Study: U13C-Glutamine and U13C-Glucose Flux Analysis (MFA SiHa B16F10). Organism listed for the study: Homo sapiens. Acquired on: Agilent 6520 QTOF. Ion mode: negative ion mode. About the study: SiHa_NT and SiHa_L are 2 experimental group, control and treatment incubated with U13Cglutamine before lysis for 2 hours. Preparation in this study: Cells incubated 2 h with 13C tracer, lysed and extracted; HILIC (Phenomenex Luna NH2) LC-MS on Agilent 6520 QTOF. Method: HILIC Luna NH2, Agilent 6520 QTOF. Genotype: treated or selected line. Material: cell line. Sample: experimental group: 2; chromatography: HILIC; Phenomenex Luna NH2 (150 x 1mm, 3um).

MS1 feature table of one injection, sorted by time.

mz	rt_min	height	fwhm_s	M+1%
325.027	12.79	1.1e3	35	-
334.896	12.80	2.7e3	69	15
298.919	12.80	1.0e3	16	-
358.888	12.82	1.5e3	14	-
434.861	12.82	1.2e3	8	-
141.125	12.82	1.1e3	29	-
436.863	12.84	1.0e3	20	-
176.929	12.87	2.7e3	115	-
180.953	12.87	1.3e3	50	-
255.233	12.89	1.9e3	107	-
256.913	12.89	1.3e3	20	-
344.869	12.92	1.0e3	20	-
233.045	12.94	1.5e3	28	-
186.974	12.94	1.2e3	16	-
283.264	12.95	1.4e3	156	-
234.927	12.95	1.1e3	23	-
174.059	12.97	2.1e3	81	-
286.970	12.97	1.5e3	10	-
164.972	12.97	1.4e3	4	-
286.908	12.97	9.9e2	31	-
193.055	12.99	1.7e3	88	-
258.924	12.99	1.6e3	39	-
432.262	12.99	1.1e3	28	-
238.904	12.99	1.0e3	19	-
271.098	13.00	2.2e3	53	-
336.959	13.00	1.4e3	11	-
256.910	13.00	1.1e3	12	-
256.956	13.02	1.1e3	46	-
285.096	13.05	1.9e3	10	-
441.132	13.05	1.6e3	29	-
164.967	13.05	1.5e3	10	-
222.926	13.05	1.4e3	50	-
247.040	13.09	2.3e3	47	-
230.926	13.10	1.7e3	60	-
204.914	13.10	1.2e3	55	-
233.922	13.14	1.4e3	6	-
358.886	13.14	1.3e3	18	-
286.904	13.14	1.0e3	10	-
198.911	13.15	1.5e3	32	-
255.018	13.15	1.5e3	13	-
314.917	13.15	1.5e3	9	-
162.962	13.17	1.3e3	80	-
131.083	13.20	2.2e3	42	-
235.180	13.20	1.3e3	21	-
192.071	13.24	1.3e3	16	-
318.150	13.24	1.1e3	21	-
196.994	13.24	1.0e3	28	-
158.950	13.25	1.6e3	50	-
331.267	13.25	1.2e3	85	-
216.922	13.27	1.9e3	75	-
249.034	13.27	1.4e3	34	-
256.915	13.27	1.1e3	24	-
292.892	13.29	1.9e3	69	-
258.983	13.29	1.2e3	19	-
416.268	13.29	1.1e3	54	41
222.928	13.30	1.5e3	20	-
235.183	13.30	1.0e3	14	-
164.968	13.32	1.3e3	16	-
124.964	13.32	1.1e3	12	-
286.910	13.32	1.1e3	27	-
196.932	13.32	1.0e3	30	-
400.864	13.34	1.2e3	8	-
211.078	13.34	1.0e3	12	-
254.906	13.35	2.1e3	150	-
336.902	13.35	2.1e3	15	-
138.943	13.37	2.6e3	74	-
289.064	13.37	1.9e3	47	-
255.020	13.37	1.4e3	11	-
256.910	13.37	1.1e3	9	-
98.953	13.40	2.8e3	119	-
253.021	13.40	2.1e3	60	-
285.047	13.40	1.5e3	48	-
227.100	13.40	1.0e3	25	-
258.921	13.42	1.7e3	42	-
173.100	13.42	1.6e3	5	-
195.938	13.42	1.0e3	44	-
197.005	13.45	1.1e3	15	-
235.180	13.47	1.0e3	32	-
259.977	13.49	1.5e3	13	-
155.011	13.50	2.9e3	18	-
158.025	13.50	1.3e3	18	-
290.059	13.50	1.3e3	17	-
289.060	13.52	1.9e3	24	-
263.000	13.52	1.5e3	13	-
185.091	13.52	1.2e3	20	-
216.920	13.52	1.2e3	6	-
120.036	13.52	1.0e3	49	-
194.005	13.54	1.5e3	14	-
88.041	13.54	1.0e3	10	-
131.079	13.55	1.4e3	16	-
391.287	13.55	1.1e3	22	-
288.059	13.55	1.1e3	15	-
115.005	13.57	1.6e3	15	-
287.047	13.57	1.1e3	14	-
306.079	13.60	2.2e3	16	-
307.085	13.60	1.1e3	14	-
349.045	13.60	1.0e3	12	-
304.075	13.62	3.1e3	14	-
301.066	13.62	2.7e3	13	-
305.079	13.62	2.5e3	16	-
